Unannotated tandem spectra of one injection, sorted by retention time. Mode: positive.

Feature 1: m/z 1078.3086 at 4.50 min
(86.096,27)
(146.116,57)
(199.106,28)
(203.082,36)
(233.149,26)
(247.162,100)
(316.164,30)
(369.173,33)
(441.231,26)
(512.265,28)
(698.349,31)
(708.042,32)
(797.927,36)
(798.428,52)
(860.113,49)
(860.448,64)
(860.780,56)
(861.116,33)

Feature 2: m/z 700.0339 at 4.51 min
(120.079,100)
(121.082,9)
(129.100,8)
(141.100,7)
(169.095,11)
(199.105,12)
(217.131,25)
(219.147,10)
(227.100,26)
(245.126,15)
(267.146,72)
(268.150,16)
(295.140,54)
(296.144,13)
(326.168,15)
(394.209,14)
(694.866,12)
(695.370,10)

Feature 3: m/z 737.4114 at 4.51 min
(70.065,10)
(110.070,12)
(183.147,57)
(189.084,12)
(211.141,51)
(212.145,9)
(217.080,37)
(245.184,18)
(251.148,9)
(277.151,13)
(316.147,11)
(342.236,100)
(343.239,18)
(461.730,11)
(566.798,10)
(615.323,18)
(615.826,16)
(672.311,10)

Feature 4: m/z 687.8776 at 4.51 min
(70.065,3)
(86.095,5)
(110.070,6)
(146.114,5)
(171.073,6)
(183.146,4)
(189.084,4)
(217.080,18)
(218.084,3)
(223.155,3)
(243.167,100)
(244.170,15)
(251.148,7)
(316.148,6)
(365.185,3)
(559.231,6)
(672.314,7)
(673.313,4)

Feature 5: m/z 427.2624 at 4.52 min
(120.079,6)
(253.198,5)
(255.211,8)
(353.240,8)
(372.263,6)
(425.248,64)
(427.261,100)

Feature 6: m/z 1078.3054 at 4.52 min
(146.116,52)
(171.112,24)
(173.089,24)
(199.105,28)
(203.083,38)
(233.146,27)
(247.162,100)
(316.167,24)
(441.229,24)
(512.265,28)
(698.353,26)
(769.413,26)
(797.926,31)
(798.425,35)
(860.113,50)
(860.448,66)
(860.780,49)
(861.118,33)

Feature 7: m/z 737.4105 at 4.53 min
(70.065,21)
(110.069,15)
(171.074,12)
(183.147,72)
(189.085,17)
(211.142,61)
(217.080,42)
(229.152,25)
(245.182,16)
(251.150,12)
(277.152,23)
(316.147,15)
(342.235,100)
(343.237,21)
(461.731,15)
(559.230,12)
(607.313,12)
(615.323,17)

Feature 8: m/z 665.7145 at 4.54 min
(86.096,57)
(101.070,28)
(136.074,100)
(169.131,33)
(183.146,33)
(197.127,31)
(230.113,29)
(231.168,78)
(241.080,22)
(249.156,97)
(258.105,52)
(277.152,49)
(292.125,41)
(405.208,75)
(421.170,26)
(510.800,25)
(534.252,45)
(535.250,21)

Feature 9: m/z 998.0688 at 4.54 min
(136.074,13)
(231.167,13)
(249.157,26)
(258.106,40)
(277.152,21)
(292.126,13)
(405.209,55)
(406.211,14)
(421.167,13)
(441.303,27)
(534.250,53)
(535.254,15)
(730.370,13)
(730.945,14)
(843.451,18)
(882.485,15)
(882.987,15)
(998.067,100)

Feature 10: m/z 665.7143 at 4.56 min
(70.065,20)
(86.096,49)
(101.069,33)
(118.086,26)
(136.073,100)
(169.132,34)
(183.147,34)
(197.126,22)
(230.109,19)
(231.167,56)
(249.157,94)
(258.106,59)
(277.153,43)
(292.125,32)
(310.209,16)
(405.208,51)
(421.170,23)
(534.251,26)

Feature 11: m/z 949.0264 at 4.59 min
(136.074,26)
(169.132,36)
(183.147,28)
(197.126,39)
(211.141,31)
(231.167,26)
(279.131,100)
(307.126,99)
(308.129,21)
(310.209,24)
(339.199,26)
(436.166,56)
(441.305,37)
(615.864,21)
(730.947,29)
(731.445,30)
(745.371,28)
(949.025,68)

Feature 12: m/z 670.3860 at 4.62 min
(70.065,27)
(86.096,52)
(132.102,24)
(136.074,100)
(169.132,29)
(181.095,32)
(183.148,43)
(197.127,27)
(199.178,83)
(211.142,27)
(227.173,77)
(258.106,24)
(292.127,71)
(342.234,24)
(390.232,19)
(421.168,43)
(647.334,30)
(654.365,17)

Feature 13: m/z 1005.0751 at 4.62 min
(136.074,35)
(199.177,25)
(211.141,14)
(227.172,42)
(258.106,19)
(292.126,49)
(342.235,44)
(390.235,26)
(421.167,39)
(518.292,27)
(534.251,20)
(619.339,15)
(647.332,62)
(648.334,23)
(681.412,15)
(681.912,14)
(995.588,16)
(1005.075,100)

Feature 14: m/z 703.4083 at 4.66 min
(86.096,66)
(136.074,100)
(169.131,25)
(181.095,32)
(183.147,25)
(197.125,18)
(199.178,87)
(211.141,22)
(227.173,86)
(231.167,88)
(258.105,31)
(292.126,78)
(390.235,28)
(421.168,54)
(518.292,25)
(534.250,17)
(647.333,56)
(648.337,21)

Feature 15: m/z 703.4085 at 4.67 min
(86.096,76)
(118.085,17)
(136.074,100)
(169.131,23)
(181.095,32)
(183.147,27)
(197.126,20)
(199.178,79)
(211.142,19)
(227.173,83)
(231.167,73)
(258.105,30)
(292.126,75)
(390.235,23)
(405.209,18)
(421.167,46)
(518.291,20)
(647.332,42)

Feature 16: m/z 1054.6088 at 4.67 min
(136.074,16)
(199.178,14)
(227.173,25)
(258.106,11)
(292.126,27)
(390.234,13)
(421.167,25)
(441.302,23)
(518.291,19)
(534.250,14)
(619.338,10)
(647.333,51)
(648.337,18)
(939.028,12)
(939.528,12)
(956.535,12)
(996.071,10)
(1054.609,100)

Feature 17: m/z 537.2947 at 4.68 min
(70.066,8)
(84.044,8)
(86.095,35)
(136.074,100)
(137.077,9)
(169.132,20)
(181.094,30)
(197.127,6)
(199.178,29)
(227.173,23)
(249.156,9)
(258.106,7)
(275.100,6)
(292.127,21)
(390.236,7)
(421.167,6)
(457.724,6)
(514.265,8)

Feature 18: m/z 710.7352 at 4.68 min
(70.065,13)
(86.096,60)
(136.074,100)
(169.131,15)
(181.094,23)
(183.146,16)
(197.126,12)
(199.177,83)
(200.183,10)
(211.140,10)
(227.173,43)
(231.167,34)
(249.155,11)
(258.106,12)
(292.127,34)
(390.235,11)
(421.170,16)
(534.248,10)

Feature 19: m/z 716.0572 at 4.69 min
(86.097,43)
(136.074,71)
(181.094,16)
(199.177,100)
(227.173,34)
(231.166,21)
(245.043,15)
(249.161,12)
(267.064,31)
(285.075,26)
(292.125,14)
(349.138,13)
(353.228,15)
(367.153,34)
(385.163,43)
(559.622,12)
(639.336,15)
(716.057,52)

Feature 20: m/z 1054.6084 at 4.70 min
(136.074,23)
(199.178,17)
(227.173,35)
(258.105,16)
(292.126,36)
(390.235,17)
(421.167,35)
(441.302,27)
(518.291,21)
(534.250,17)
(619.338,12)
(647.333,60)
(648.336,21)
(843.452,11)
(939.026,12)
(939.527,12)
(956.535,14)
(1054.609,100)

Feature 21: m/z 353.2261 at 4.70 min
(247.078,3)
(351.207,10)
(353.227,100)

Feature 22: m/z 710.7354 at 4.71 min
(70.066,14)
(86.096,52)
(136.073,100)
(137.078,17)
(181.095,16)
(183.146,16)
(197.126,16)
(199.177,79)
(200.181,20)
(211.139,14)
(227.174,47)
(228.173,10)
(231.167,39)
(258.108,21)
(292.125,34)
(390.235,17)
(421.169,20)
(692.405,12)

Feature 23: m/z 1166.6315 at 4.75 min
(173.126,25)
(201.121,56)
(296.193,27)
(300.188,100)
(340.157,30)
(453.241,25)
(537.298,29)
(583.316,26)
(638.343,34)
(828.452,76)
(828.957,76)
(829.455,35)
(896.501,29)
(896.838,28)
(988.016,31)
(988.514,43)
(989.018,24)
(1032.598,35)

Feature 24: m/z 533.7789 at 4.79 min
(120.079,100)
(121.082,20)
(169.095,16)
(180.100,53)
(199.106,23)
(217.132,32)
(219.145,37)
(227.101,42)
(245.127,18)
(247.142,17)
(326.169,19)
(362.228,15)
(374.168,15)
(447.235,18)
(465.246,49)
(466.254,17)
(471.219,16)
(483.258,22)

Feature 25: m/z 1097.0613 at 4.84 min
(187.141,56)
(201.121,35)
(215.136,27)
(226.115,30)
(296.192,27)
(300.189,35)
(323.169,58)
(392.188,49)
(410.199,38)
(491.257,28)
(542.259,26)
(638.337,31)
(640.359,100)
(641.363,40)
(714.873,62)
(715.374,45)
(715.874,34)
(1032.588,30)

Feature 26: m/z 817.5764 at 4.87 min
(120.080,21)
(173.128,21)
(187.142,23)
(226.114,18)
(271.166,22)
(335.230,21)
(340.157,15)
(353.245,72)
(354.248,31)
(355.258,100)
(356.263,27)
(371.254,40)
(372.255,19)
(373.269,74)
(374.273,18)
(389.264,40)
(390.266,20)
(409.246,20)

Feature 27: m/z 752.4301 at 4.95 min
(86.096,47)
(120.080,27)
(136.072,27)
(169.132,15)
(183.147,19)
(211.140,18)
(231.167,50)
(233.162,68)
(234.165,16)
(258.104,23)
(261.157,100)
(262.160,18)
(292.126,20)
(345.082,17)
(374.240,42)
(375.241,16)
(405.208,21)
(421.164,19)

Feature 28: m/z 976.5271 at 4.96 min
(86.095,46)
(136.073,80)
(169.131,61)
(182.042,77)
(183.147,75)
(197.127,53)
(211.141,45)
(231.167,100)
(258.106,47)
(263.066,96)
(292.126,58)
(339.198,66)
(421.168,45)
(441.303,77)
(473.201,49)
(672.296,62)
(819.364,46)
(932.443,57)

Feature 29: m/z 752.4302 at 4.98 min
(86.096,45)
(120.078,43)
(136.074,38)
(169.133,20)
(183.149,18)
(197.127,14)
(211.143,17)
(231.167,57)
(233.163,66)
(261.156,100)
(262.163,16)
(292.126,20)
(374.238,42)
(405.210,18)
(421.165,26)
(441.280,15)
(534.247,17)
(711.386,20)

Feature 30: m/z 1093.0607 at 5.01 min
(120.079,16)
(187.106,11)
(187.141,27)
(212.138,14)
(215.136,14)
(295.137,10)
(313.148,9)
(323.167,33)
(392.188,41)
(395.224,13)
(410.197,28)
(491.255,31)
(492.260,10)
(509.266,10)
(526.268,11)
(543.305,10)
(640.360,100)
(641.361,32)

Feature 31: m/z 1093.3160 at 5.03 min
(120.079,19)
(159.110,10)
(187.108,10)
(187.143,32)
(212.137,11)
(215.136,17)
(296.156,11)
(323.168,39)
(382.207,10)
(392.189,40)
(395.223,11)
(410.199,24)
(491.255,28)
(526.265,12)
(543.308,15)
(640.359,100)
(641.363,28)
(673.334,13)

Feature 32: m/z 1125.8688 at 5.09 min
(101.068,12)
(120.079,16)
(136.072,29)
(169.132,24)
(183.148,13)
(197.127,19)
(203.100,12)
(229.152,23)
(231.097,22)
(244.127,100)
(292.126,20)
(310.208,14)
(440.248,14)
(441.305,15)
(526.265,14)
(635.847,27)
(636.350,20)
(731.449,18)

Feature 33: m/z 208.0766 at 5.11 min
(137.027,2)
(152.014,4)
(164.013,2)
(165.022,71)
(165.993,3)
(166.027,4)
(167.020,3)
(178.030,36)
(179.032,4)
(192.045,12)
(193.054,20)
(194.055,2)
(197.011,2)
(208.077,100)

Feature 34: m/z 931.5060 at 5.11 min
(86.095,40)
(120.080,38)
(136.074,49)
(143.116,77)
(169.132,46)
(183.147,40)
(231.168,100)
(233.126,67)
(258.107,34)
(441.301,38)
(613.795,47)
(649.314,81)
(649.816,56)
(722.847,42)
(734.364,43)
(779.387,56)
(779.893,34)
(835.933,33)

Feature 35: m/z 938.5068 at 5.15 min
(120.079,35)
(129.101,19)
(143.114,20)
(183.147,19)
(187.141,100)
(198.120,16)
(215.137,28)
(216.136,15)
(226.117,21)
(296.155,18)
(339.200,22)
(395.224,17)
(660.341,38)
(661.344,19)
(711.647,16)
(711.899,30)
(712.150,30)
(916.514,17)

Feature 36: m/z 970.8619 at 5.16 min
(86.096,36)
(136.074,50)
(169.131,46)
(183.147,63)
(197.126,43)
(211.142,60)
(219.077,53)
(231.168,99)
(292.126,38)
(339.199,100)
(344.124,54)
(410.236,49)
(441.302,57)
(557.303,36)
(656.300,57)
(670.384,36)
(783.469,36)
(916.450,39)

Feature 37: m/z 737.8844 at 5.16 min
(70.064,15)
(86.095,31)
(120.079,16)
(136.074,36)
(169.131,16)
(171.075,90)
(183.147,49)
(187.142,14)
(211.141,25)
(219.077,100)
(231.166,38)
(247.071,21)
(339.200,44)
(407.238,22)
(410.235,23)
(557.302,22)
(607.293,15)
(670.386,18)

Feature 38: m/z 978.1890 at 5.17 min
(86.095,44)
(171.075,46)
(183.148,91)
(211.141,58)
(219.077,100)
(231.167,92)
(247.072,64)
(339.199,84)
(344.123,43)
(410.240,28)
(441.304,32)
(457.206,30)
(656.301,34)
(711.367,26)
(895.838,31)
(896.169,62)
(896.501,35)
(896.833,30)

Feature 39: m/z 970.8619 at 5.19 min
(86.096,37)
(136.074,55)
(169.132,40)
(183.147,59)
(197.126,37)
(211.141,55)
(219.077,53)
(231.168,100)
(247.072,37)
(292.126,38)
(339.200,94)
(344.124,54)
(410.236,42)
(441.304,54)
(656.301,49)
(670.385,36)
(803.366,37)
(916.451,35)

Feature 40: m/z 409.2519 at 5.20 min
(107.047,6)
(355.264,3)
(407.238,11)
(409.250,100)

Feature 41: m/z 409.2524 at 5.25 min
(316.186,4)
(407.237,13)
(409.251,100)

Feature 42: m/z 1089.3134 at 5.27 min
(120.079,23)
(187.105,15)
(187.142,34)
(212.137,16)
(215.138,16)
(296.158,14)
(323.170,32)
(367.233,12)
(392.189,46)
(395.225,13)
(410.199,29)
(491.255,27)
(509.265,16)
(526.260,18)
(543.309,11)
(640.359,100)
(641.361,27)
(673.330,13)

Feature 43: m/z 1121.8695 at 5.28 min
(86.097,20)
(120.078,37)
(136.073,34)
(169.133,23)
(185.163,24)
(197.124,41)
(226.116,20)
(231.167,28)
(244.127,100)
(258.106,23)
(310.209,41)
(421.169,24)
(441.304,49)
(730.951,23)
(731.445,36)
(744.068,26)
(1008.863,22)
(1094.665,24)

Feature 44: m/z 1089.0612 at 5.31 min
(120.079,13)
(187.105,13)
(187.142,24)
(212.138,13)
(215.137,18)
(323.169,30)
(392.189,41)
(393.194,12)
(395.224,15)
(410.198,28)
(481.272,11)
(491.254,25)
(509.269,11)
(526.264,17)
(543.309,16)
(640.359,100)
(641.362,28)
(673.329,13)

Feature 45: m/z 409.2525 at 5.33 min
(281.137,12)
(316.185,4)
(407.240,14)
(409.251,100)

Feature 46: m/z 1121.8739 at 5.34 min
(120.079,23)
(136.074,18)
(169.131,39)
(185.161,18)
(197.127,35)
(213.156,17)
(231.168,22)
(244.126,100)
(292.123,15)
(310.208,22)
(421.166,21)
(440.250,15)
(441.303,29)
(730.947,20)
(731.444,25)
(731.950,15)
(1008.198,14)
(1008.873,14)

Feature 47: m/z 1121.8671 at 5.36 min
(120.079,16)
(136.072,14)
(169.132,23)
(185.161,13)
(187.144,18)
(197.127,28)
(211.139,16)
(213.157,21)
(231.168,19)
(244.127,100)
(245.131,16)
(310.208,15)
(421.168,16)
(440.249,17)
(441.300,19)
(730.944,16)
(731.449,20)
(868.486,14)

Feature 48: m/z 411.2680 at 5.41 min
(281.135,2)
(286.141,2)
(337.233,2)
(352.172,1)
(409.250,22)
(411.268,100)

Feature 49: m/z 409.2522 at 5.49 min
(107.083,3)
(309.164,4)
(407.242,5)
(409.251,100)

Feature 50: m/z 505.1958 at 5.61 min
(112.036,20)
(130.048,70)
(155.013,16)
(163.073,29)
(164.080,19)
(181.109,11)
(192.103,13)
(197.060,57)
(204.099,16)
(205.108,22)
(206.115,100)
(207.118,21)
(211.076,27)
(223.077,44)
(236.071,13)
(402.170,17)
(449.134,20)
(505.194,35)

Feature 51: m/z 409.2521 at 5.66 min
(135.115,6)
(145.099,14)
(147.114,7)
(149.132,8)
(199.147,8)
(215.173,12)
(227.177,7)
(245.151,8)
(269.138,6)
(309.254,50)
(310.260,11)
(337.251,15)
(338.247,6)
(355.259,35)
(356.261,16)
(373.267,8)
(407.236,95)
(409.249,100)

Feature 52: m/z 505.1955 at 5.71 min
(112.039,21)
(130.048,100)
(163.073,54)
(164.080,24)
(165.091,17)
(177.090,15)
(180.099,15)
(192.099,14)
(197.061,55)
(204.101,14)
(205.107,16)
(206.115,96)
(223.077,34)
(249.054,24)
(324.088,14)
(356.181,24)
(402.172,17)
(505.195,48)

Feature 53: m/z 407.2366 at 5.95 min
(119.084,8)
(131.083,7)
(147.115,7)
(149.130,8)
(159.115,7)
(213.161,9)
(239.177,6)
(259.161,5)
(287.198,6)
(337.251,7)
(369.276,20)
(370.280,7)
(405.225,7)
(407.237,100)

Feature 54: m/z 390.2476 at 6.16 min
(81.070,29)
(93.068,23)
(95.085,22)
(135.117,31)
(149.020,24)
(149.131,32)
(173.130,21)
(243.206,26)
(261.217,58)
(317.173,24)
(335.188,100)
(336.190,17)
(353.196,68)
(354.196,29)

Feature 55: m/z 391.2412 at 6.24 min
(121.098,2)
(135.115,2)
(149.021,3)
(317.206,3)
(333.169,2)
(335.186,2)
(351.188,2)
(353.193,3)
(369.194,4)
(391.241,100)

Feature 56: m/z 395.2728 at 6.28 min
(337.190,3)
(355.214,3)
(379.312,5)
(392.242,4)
(393.251,13)
(395.274,100)

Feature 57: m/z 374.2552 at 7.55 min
(81.070,8)
(95.086,10)
(109.101,8)
(112.028,20)
(123.116,7)
(131.000,35)
(147.115,6)
(149.011,40)
(167.022,16)
(197.119,8)
(206.123,6)
(223.047,12)
(245.224,8)
(263.234,11)
(319.192,17)
(337.202,100)
(338.207,21)
(355.213,16)

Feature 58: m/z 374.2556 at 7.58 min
(81.070,8)
(95.085,13)
(109.101,6)
(112.028,15)
(121.033,7)
(131.000,38)
(133.101,6)
(147.116,6)
(149.011,58)
(167.021,20)
(197.118,9)
(206.124,10)
(223.047,7)
(263.234,7)
(319.193,23)
(337.203,100)
(338.208,16)
(355.213,16)

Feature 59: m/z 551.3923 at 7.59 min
(112.027,24)
(121.032,12)
(131.002,31)
(149.012,48)
(167.023,17)
(197.119,32)
(206.125,43)
(223.047,13)
(243.142,70)
(263.233,29)
(319.191,20)
(337.202,100)
(338.207,33)
(355.212,20)
(374.257,92)
(374.756,60)
(375.257,13)
(393.226,13)

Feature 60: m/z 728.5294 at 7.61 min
(243.136,6)
(337.204,9)
(374.254,23)
(374.760,10)
(377.264,100)
(378.270,20)
(393.227,4)
(398.265,5)

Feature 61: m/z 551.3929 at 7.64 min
(95.086,4)
(109.101,4)
(131.001,16)
(149.011,20)
(167.021,11)
(197.119,29)
(206.123,31)
(243.142,13)
(263.235,12)
(319.192,16)
(337.203,78)
(337.271,6)
(338.207,16)
(355.213,11)
(374.256,100)
(374.757,52)
(375.258,12)
(393.229,7)

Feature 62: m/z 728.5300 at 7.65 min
(197.118,6)
(206.123,7)
(243.142,6)
(337.203,9)
(374.255,89)
(374.757,47)
(375.259,13)
(375.760,2)
(376.254,2)
(377.264,100)
(378.267,17)
(393.230,2)

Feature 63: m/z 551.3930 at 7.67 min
(95.086,6)
(109.102,7)
(131.000,22)
(149.011,27)
(167.022,16)
(197.118,41)
(206.123,38)
(243.143,23)
(263.236,12)
(319.193,15)
(337.203,95)
(337.269,8)
(338.206,20)
(355.213,14)
(374.256,100)
(374.757,63)
(375.259,6)
(393.228,8)

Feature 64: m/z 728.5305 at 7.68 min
(197.118,2)
(206.125,4)
(263.233,3)
(337.204,4)
(374.257,18)
(374.302,13)
(374.756,8)
(375.261,5)
(375.306,4)
(375.762,2)
(377.264,100)
(378.267,16)
(393.230,3)

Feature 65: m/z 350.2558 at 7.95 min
(98.975,7)
(112.027,14)
(112.990,5)
(131.000,28)
(149.011,34)
(167.021,23)
(223.048,31)
(231.139,5)
(295.195,10)
(313.205,24)
(314.207,11)
(331.213,100)
(332.219,23)

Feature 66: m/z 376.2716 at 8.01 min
(95.085,10)
(112.028,53)
(121.033,13)
(121.100,10)
(131.000,24)
(135.116,13)
(149.010,49)
(167.022,31)
(223.047,44)
(244.150,10)
(247.240,11)
(265.250,14)
(321.207,23)
(322.214,7)
(339.218,100)
(340.222,23)
(357.229,46)
(358.232,13)

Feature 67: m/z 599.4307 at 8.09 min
(319.193,18)
(320.196,4)
(321.230,3)
(337.204,100)
(338.208,23)
(339.204,4)
(355.214,13)
(356.216,3)
(360.217,3)
(596.386,2)
(597.392,2)

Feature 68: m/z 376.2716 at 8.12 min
(83.085,4)
(93.070,5)
(95.086,5)
(97.101,7)
(112.026,9)
(121.100,7)
(131.002,11)
(135.114,9)
(149.009,12)
(167.022,16)
(223.048,15)
(244.150,9)
(265.249,8)
(321.207,16)
(339.218,100)
(340.221,12)
(357.226,29)
(358.234,10)

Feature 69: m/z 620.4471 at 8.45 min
(289.940,6)
(290.924,5)
(331.952,10)
(351.960,7)
(353.957,5)
(373.961,4)
(393.969,20)
(413.975,14)
(415.970,15)
(455.984,17)
(457.981,8)
(475.992,19)
(477.987,37)
(540.002,100)
(541.003,8)
(558.011,35)
(559.021,5)
(620.448,4)

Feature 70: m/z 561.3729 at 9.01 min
(225.107,20)
(272.935,3)
(281.132,3)
(337.274,10)
(559.354,2)
(559.396,2)
(559.427,4)
(559.522,4)
(561.375,100)

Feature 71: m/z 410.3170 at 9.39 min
(109.101,4)
(121.101,7)
(135.116,7)
(150.066,12)
(151.074,100)
(152.082,10)
(165.090,6)
(177.092,4)
(189.090,22)
(190.095,5)
(191.107,21)
(192.109,6)
(203.107,11)
(205.123,4)
(206.127,5)
(229.122,4)
(231.137,5)
(273.186,4)

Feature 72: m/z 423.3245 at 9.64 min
(81.071,12)
(95.085,5)
(107.086,5)
(109.099,5)
(119.087,4)
(121.101,7)
(133.099,4)
(135.117,7)
(137.093,6)
(137.132,6)
(164.082,16)
(165.090,100)
(166.094,14)
(179.104,3)
(191.106,8)
(203.107,10)
(205.120,18)
(219.134,4)

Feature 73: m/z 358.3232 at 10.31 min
(189.131,6)
(203.144,12)
(205.160,9)
(217.160,7)
(219.174,100)
(220.178,17)
(233.188,5)
(273.219,15)
(274.220,5)
(343.299,18)
(344.305,5)
(358.327,4)

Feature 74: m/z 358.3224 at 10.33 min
(115.964,4)
(161.094,6)
(163.110,5)
(203.143,20)
(204.148,5)
(205.154,5)
(217.158,8)
(219.174,100)
(220.180,17)
(273.221,9)
(343.300,14)

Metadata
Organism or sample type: Mus musculus
MS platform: impact
Method: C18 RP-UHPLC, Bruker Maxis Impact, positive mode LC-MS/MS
